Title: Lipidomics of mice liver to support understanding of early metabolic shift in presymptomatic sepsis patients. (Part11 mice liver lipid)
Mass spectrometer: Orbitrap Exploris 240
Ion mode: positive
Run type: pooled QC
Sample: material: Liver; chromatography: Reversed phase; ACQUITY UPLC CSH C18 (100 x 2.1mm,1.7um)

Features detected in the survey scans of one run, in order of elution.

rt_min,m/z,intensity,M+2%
7.22,754.535,1.7e6,-
7.22,818.604,1.5e6,16
7.22,492.477,4.4e5,-
7.22,770.510,4.3e5,-
7.22,931.528,3.6e5,-
7.22,788.555,3.2e5,-
7.23,925.513,1.2e6,-
7.23,538.163,1.0e6,-
7.23,738.508,4.0e5,-
7.26,860.610,6.3e5,-
7.27,866.524,1.8e6,-
7.27,1195.831,1.1e6,-
7.28,802.547,1.2e6,-
7.28,932.623,1.1e6,-
7.28,227.452,6.4e5,-
7.29,930.608,1.3e6,-
7.29,1192.327,1.2e6,-
7.29,410.762,1.2e6,-
7.30,817.592,7.3e5,-
7.30,1175.812,6.5e5,-
7.31,1183.300,1.1e6,-
7.31,802.473,7.4e5,-
7.31,835.536,7.4e5,-
7.31,227.448,7.2e5,-
7.32,805.050,2.0e6,-
7.32,867.523,1.5e6,-
7.32,1184.331,1.2e6,-
7.32,792.520,9.9e5,-
7.32,1218.327,9.5e5,-
7.32,768.543,6.5e5,-
7.32,1233.828,6.4e5,-
7.34,822.526,1.9e6,-
7.34,762.530,1.0e6,-
7.34,798.542,7.5e5,-
7.34,304.300,4.5e5,-
7.36,872.538,1.3e6,-
7.36,723.516,6.9e5,-
7.36,938.531,6.5e5,-
7.36,862.508,4.7e5,-
7.38,966.528,5.5e5,-
7.38,389.397,3.4e5,-
7.38,935.514,3.3e5,-
7.39,770.511,7.8e5,-
7.39,760.530,3.9e5,-
7.39,964.548,3.0e5,-
7.39,888.520,2.3e5,-
7.40,828.554,5.7e5,-
7.40,884.614,3.6e5,-
7.40,526.431,3.0e5,-
7.41,300.145,5.0e5,-
7.42,722.513,1.4e6,-
7.42,818.060,3.7e5,-
7.42,882.505,2.4e5,-
7.43,438.379,2.3e5,-
7.44,794.595,6.0e5,-
7.44,371.241,4.8e5,-
7.45,771.514,8.5e5,-
7.45,850.251,4.8e5,-
7.46,738.529,5.6e5,-
7.47,722.554,1.9e6,-
7.47,816.262,8.8e5,-
7.47,727.572,7.0e5,-
7.47,236.168,3.1e5,-
7.47,331.248,2.9e5,-
7.48,1093.982,1.9e6,33
7.48,700.573,1.6e6,-
7.48,880.261,1.1e6,86
7.48,817.265,1.0e6,-
7.48,909.295,9.9e5,-
7.48,908.293,8.5e5,-
7.49,834.527,1.9e6,-
7.49,809.666,9.1e5,-
7.49,1368.071,5.2e5,-
7.51,1366.063,1.3e6,-
7.52,817.192,1.0e6,-
7.52,850.490,9.8e5,-
7.52,603.533,9.4e5,-
7.52,701.577,6.9e5,-
7.52,202.149,5.8e5,-
7.52,202.143,4.1e5,-
7.53,828.489,7.4e5,-
7.55,863.564,8.2e5,-
7.55,1190.322,7.9e5,-
7.55,227.448,6.1e5,-
7.56,780.588,1.9e6,-
7.56,761.533,8.3e5,-
7.56,1173.845,7.8e5,-
7.59,1149.841,1.3e6,-
7.59,1156.323,1.3e6,-
7.59,227.451,9.0e5,-
7.59,831.657,7.3e5,-
7.60,1160.339,1.7e6,-
7.60,398.762,1.3e6,-
7.60,1159.336,1.2e6,-
7.60,780.515,7.0e5,-
7.62,1190.822,1.3e6,-
7.63,1156.829,1.7e6,-
7.63,812.039,1.2e6,-
7.63,1197.822,1.1e6,-
7.63,360.362,5.4e5,-
7.64,1159.831,1.6e6,-
7.64,1182.332,1.6e6,-
7.64,1158.335,9.2e5,-
7.64,768.594,6.0e5,-
7.65,1191.321,1.1e6,-
7.65,804.553,8.2e5,-
7.66,914.529,1.1e6,-
7.66,795.598,9.5e5,-
7.67,804.263,1.6e6,-
7.67,942.527,9.5e5,-
7.67,910.511,9.3e5,-
7.67,838.511,7.4e5,-
7.67,916.533,5.2e5,-
7.67,806.521,3.3e5,-
7.69,690.507,5.0e5,-
7.69,860.613,3.3e5,-
7.69,1195.836,3.3e5,-
7.69,783.072,2.6e5,-
7.70,768.552,8.3e5,-
7.70,828.547,3.4e5,-
7.73,214.918,2.5e5,-
7.75,371.240,4.0e5,-
7.75,350.254,2.1e5,-
7.76,430.380,5.7e5,-
7.76,429.373,2.9e5,-
7.77,724.529,1.6e6,16
7.78,742.572,7.7e5,-
7.78,710.511,4.5e5,-
7.78,796.577,2.7e5,-
7.78,236.168,1.8e5,-
7.79,842.566,7.3e5,-
7.79,574.461,6.5e5,-
7.79,874.556,5.8e5,-
7.79,875.558,5.4e5,-
7.79,940.544,4.3e5,-
7.79,892.543,3.3e5,-
7.79,274.274,3.0e5,-
7.79,810.523,2.9e5,-
7.79,432.280,1.9e5,-
7.80,868.539,9.3e5,-
7.80,856.585,6.6e5,-
7.80,300.145,4.7e5,-
7.80,936.525,4.1e5,-
7.80,227.452,3.2e5,-
7.80,610.596,3.2e5,-
7.81,518.493,1.8e6,-
7.81,224.128,1.1e6,-
7.81,807.067,8.2e5,-
7.81,968.539,4.4e5,-
7.81,729.266,4.4e5,-
7.81,1342.065,4.3e5,-
7.81,872.554,3.6e5,-
7.81,743.576,3.1e5,-
7.82,730.573,1.1e6,-
7.82,411.770,4.7e5,-
7.83,854.545,1.4e6,-
7.83,785.512,1.2e6,-
7.83,852.235,4.5e5,-
7.83,609.593,4.2e5,-
7.83,857.672,4.2e5,-
7.84,813.610,1.5e6,-
7.84,846.458,4.6e5,-
7.87,784.508,1.9e6,-
7.87,824.472,7.9e5,-
7.88,778.473,1.3e6,-
7.88,599.504,9.4e5,-
7.90,786.033,1.7e6,-
7.90,766.576,7.2e5,-
7.92,227.452,8.2e5,-
7.94,1233.359,1.6e6,-
7.95,203.081,1.9e6,-
7.95,1242.351,1.4e6,-
7.95,1248.355,1.2e6,-
7.96,815.076,1.5e6,-
7.96,882.560,9.0e5,-
7.96,227.448,9.0e5,-
7.98,793.442,1.5e6,-
7.98,846.060,1.2e6,-
7.99,792.411,1.6e6,-
7.99,860.614,7.4e5,-
8.00,1241.854,1.5e6,-
8.00,804.076,1.1e6,-
8.01,845.559,1.2e6,-
8.02,799.038,1.1e6,-
8.02,299.061,7.6e5,-
8.04,948.552,8.1e5,-
8.04,780.552,6.2e5,-
8.05,1194.833,1.1e6,-
8.05,890.234,1.0e6,-
8.05,743.176,7.5e5,-
8.06,798.538,1.2e6,-
8.07,966.315,1.7e6,80
8.07,744.553,1.3e6,-
8.08,629.551,8.2e5,-
8.08,625.519,6.9e5,-
8.09,850.490,1.1e6,-
8.09,810.501,8.9e5,-
8.09,716.557,5.6e5,-
8.11,889.580,9.5e5,-
8.12,775.595,1.8e6,-
8.12,804.489,1.6e6,-
8.13,818.524,1.8e6,-
8.13,858.559,7.9e5,-
8.13,840.628,7.0e5,-
8.13,843.600,6.7e5,-
8.13,754.572,4.6e5,-
8.13,526.431,2.8e5,-
8.14,817.193,9.0e5,86
8.14,785.515,7.7e5,-
8.14,1482.054,6.1e5,-
8.14,858.185,4.4e5,-
8.14,812.046,3.9e5,-
8.14,603.534,3.6e5,-
8.15,791.573,5.5e5,-
8.16,908.293,1.8e6,67
8.16,756.623,1.2e6,-
8.16,832.584,1.1e6,-
8.16,894.277,6.1e5,-
8.16,428.780,5.4e5,-
8.16,204.654,5.4e5,-
8.16,809.539,4.6e5,-
8.16,204.905,3.6e5,-
8.16,846.542,3.4e5,-
8.17,1483.060,5.7e5,-
8.17,857.184,5.2e5,-
8.17,719.532,5.1e5,-
8.17,227.446,2.8e5,-
8.18,902.558,8.0e5,-
8.18,895.277,6.7e5,-
8.18,1002.562,3.5e5,-
8.19,974.567,4.5e5,-
8.19,892.537,4.1e5,-
8.20,822.541,1.4e6,-
8.20,804.531,1.2e6,-
8.20,908.571,4.6e5,-
8.20,873.160,3.8e5,-
8.20,736.500,3.6e5,-
8.20,438.379,2.6e5,-
8.22,738.503,9.1e5,-
8.22,791.539,4.8e5,-
8.22,468.390,2.5e5,-
8.23,730.540,1.5e6,-
8.23,736.585,1.3e6,-
8.23,732.552,9.4e5,-
8.23,703.575,7.0e5,-
8.24,735.496,7.1e5,-
8.24,874.571,5.9e5,-
8.24,766.648,5.3e5,-
8.25,751.470,5.5e5,-
8.25,772.517,4.2e5,-
8.25,1465.047,3.2e5,-
8.25,806.262,2.7e5,-
8.25,245.099,2.1e5,-
8.25,476.306,1.9e5,-
8.26,776.232,9.9e5,63
8.26,741.195,3.9e5,-
8.26,876.541,3.0e5,-
8.26,868.538,2.6e5,-
8.26,752.541,2.6e5,-
8.27,742.197,3.3e5,-
8.27,572.436,2.1e5,-
8.27,396.332,2.0e5,-
8.28,910.218,3.7e5,-
8.28,805.266,3.2e5,-
8.28,1496.048,2.9e5,-
8.29,771.513,1.4e6,-
8.29,751.537,1.2e6,-
8.29,786.478,8.4e5,30
8.29,804.262,3.6e5,-
8.29,912.218,3.0e5,-
8.30,854.461,4.5e5,-
8.31,700.235,9.3e5,-
8.32,702.234,4.6e5,-
8.32,911.218,2.8e5,-
8.32,562.460,2.5e5,-
8.34,546.486,6.4e5,-
8.35,524.504,8.4e5,-
8.35,506.493,6.0e5,-
8.35,862.631,4.8e5,-
8.35,597.593,2.6e5,-
8.36,701.235,5.2e5,-
8.36,861.618,2.6e5,-
8.37,721.585,1.9e5,-
8.41,838.563,3.2e5,-
8.42,804.590,1.2e6,-
8.42,778.537,9.8e5,-
8.42,780.589,2.3e5,-
8.43,627.439,5.1e5,-
8.43,611.465,4.5e5,-
8.45,764.520,1.6e6,-
8.45,818.568,7.1e5,-
8.45,606.509,4.6e5,-
8.45,826.489,3.9e5,-
8.45,786.503,2.9e5,-
8.46,740.557,5.6e5,-
8.46,638.270,2.9e5,36
8.47,780.493,3.1e5,-
8.47,634.541,2.3e5,-
8.48,773.588,1.5e6,-
8.48,762.601,1.2e6,13
8.48,832.584,1.1e6,-
8.48,815.627,3.1e5,-
8.48,725.518,2.3e5,-
8.48,848.557,2.1e5,-
8.49,848.471,3.5e5,-
8.49,779.581,3.0e5,-
8.50,880.478,5.8e5,-
8.51,797.529,1.8e6,-
8.51,932.438,1.9e5,-
8.52,844.622,1.2e6,15
8.52,812.494,1.1e6,-
8.52,847.632,8.5e5,21
8.52,858.496,4.9e5,-
8.52,778.576,4.8e5,-
8.52,236.168,2.9e5,-
8.53,258.098,2.1e5,-
8.54,371.240,7.8e5,-
8.54,818.508,7.4e5,20
8.54,881.481,3.3e5,-
8.54,942.448,3.2e5,-
8.54,630.510,2.5e5,-
8.55,948.466,2.4e5,-
8.55,910.453,2.0e5,-
8.55,387.214,1.8e5,-
8.55,596.168,1.8e5,-
8.57,822.601,1.4e6,16
8.58,724.527,3.8e5,-
8.59,764.558,5.5e5,-
8.60,224.128,1.1e6,-
8.60,635.465,2.5e5,-
8.60,848.518,2.0e5,-
8.60,614.484,1.8e5,-
8.61,806.544,1.4e6,15
8.61,952.544,2.9e5,-
8.61,651.438,2.8e5,-
8.61,826.644,2.2e5,-
8.62,924.552,4.2e5,29
8.62,658.541,1.8e5,-
8.63,858.559,2.8e5,-
8.63,920.529,2.7e5,-
8.63,842.515,2.2e5,-
8.64,852.543,5.5e5,-
8.64,403.772,2.3e5,-
8.65,768.497,7.7e5,-
8.65,983.186,2.7e5,45
8.65,789.524,1.8e5,-
8.66,772.524,2.5e5,-
8.66,826.562,2.1e5,-
8.66,1010.215,1.9e5,94
8.67,954.153,4.9e5,86
8.67,982.184,2.4e5,-
8.67,703.233,1.8e5,-
8.69,788.521,3.6e5,-
8.70,700.235,7.3e5,47
8.70,282.905,2.8e5,-
8.71,754.537,2.0e5,-
8.75,832.561,4.2e5,-
8.75,798.619,2.3e5,-
8.75,350.892,2.2e5,-
8.76,878.559,3.1e5,-
8.77,804.590,1.4e6,-
8.78,711.565,2.5e5,-
8.78,946.548,1.9e5,-
8.80,214.918,2.5e5,-
8.82,674.512,2.8e5,-
8.82,288.922,2.2e5,-
8.85,808.614,3.3e5,-
8.90,813.618,1.7e6,-
8.90,711.496,7.0e5,13
8.90,727.472,6.3e5,17
8.90,637.480,4.5e5,-
8.90,777.562,4.3e5,-
8.90,801.562,3.2e5,-
8.90,660.556,2.5e5,-
8.90,274.274,2.4e5,-
8.91,706.541,6.1e5,16
8.91,653.454,5.2e5,15
8.91,779.575,1.9e5,-
8.91,1162.230,1.9e5,-
8.91,684.556,1.9e5,-
8.92,632.525,4.6e5,-
8.92,661.480,3.4e5,-
8.92,828.587,2.5e5,-
8.92,283.175,1.8e5,-
8.93,768.496,8.7e5,14
8.93,763.480,6.1e5,-
8.93,1106.171,5.7e5,47
8.93,800.558,5.1e5,-
8.93,842.604,4.0e5,-
8.93,677.455,3.2e5,-
8.93,798.451,1.7e5,-
8.94,886.631,9.6e5,18
8.94,830.462,7.0e5,-
8.94,1104.170,5.9e5,-
8.94,1470.026,2.7e5,-
8.95,797.617,1.6e6,-
8.95,832.583,1.1e6,-
8.95,808.480,4.9e5,-
8.95,840.636,3.0e5,-
8.95,848.556,2.9e5,-
